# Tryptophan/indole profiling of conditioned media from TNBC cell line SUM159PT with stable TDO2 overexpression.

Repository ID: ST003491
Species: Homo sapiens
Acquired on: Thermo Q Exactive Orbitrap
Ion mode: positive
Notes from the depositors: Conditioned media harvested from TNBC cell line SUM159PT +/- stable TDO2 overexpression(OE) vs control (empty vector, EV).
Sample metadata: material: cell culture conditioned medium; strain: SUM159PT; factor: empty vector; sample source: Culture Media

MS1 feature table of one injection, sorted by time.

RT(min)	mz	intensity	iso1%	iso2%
0.04	139.050	7.5e4	-	-
0.05	189.980	1.4e4	-	-
0.07	111.039	5.0e5	-	-
0.07	130.977	1.6e4	-	-
0.07	117.102	1.3e4	-	-
0.08	139.050	7.5e4	-	-
0.08	113.968	1.8e4	-	-
0.08	142.123	1.3e4	-	-
0.08	115.095	1.2e4	-	-
0.09	110.522	3.1e5	-	-
0.09	166.991	1.5e4	-	-
0.09	120.981	1.3e4	-	-
0.09	192.032	1.5e4	-	-
0.10	93.021	1.3e4	-	-
0.11	128.971	1.6e4	-	-
0.11	139.050	6.5e4	-	-
0.11	159.101	1.6e4	-	-
0.11	160.972	1.2e4	-	-
0.14	148.097	1.5e4	-	-
0.14	121.101	1.4e4	-	-
0.14	212.003	1.3e4	-	-
0.14	168.977	1.1e4	-	-
0.15	132.531	2.2e4	-	-
0.15	154.996	1.8e4	-	-
0.15	89.008	1.3e4	-	-
0.15	129.053	1.1e4	-	-
0.15	80.948	1.1e4	-	-
0.15	154.983	1.7e4	-	-
0.15	118.065	1.5e4	-	-
0.16	144.138	1.1e4	-	-
0.18	133.101	1.6e4	-	-
0.18	98.961	1.4e4	-	-
0.18	223.169	1.3e4	-	-
0.18	120.981	1.8e4	-	-
0.18	185.984	1.6e4	-	-
0.18	143.981	1.4e4	-	-
0.18	127.972	1.4e4	-	-
0.18	135.970	1.2e4	-	-
0.18	250.147	1.2e4	-	-
0.19	115.095	1.3e4	-	-
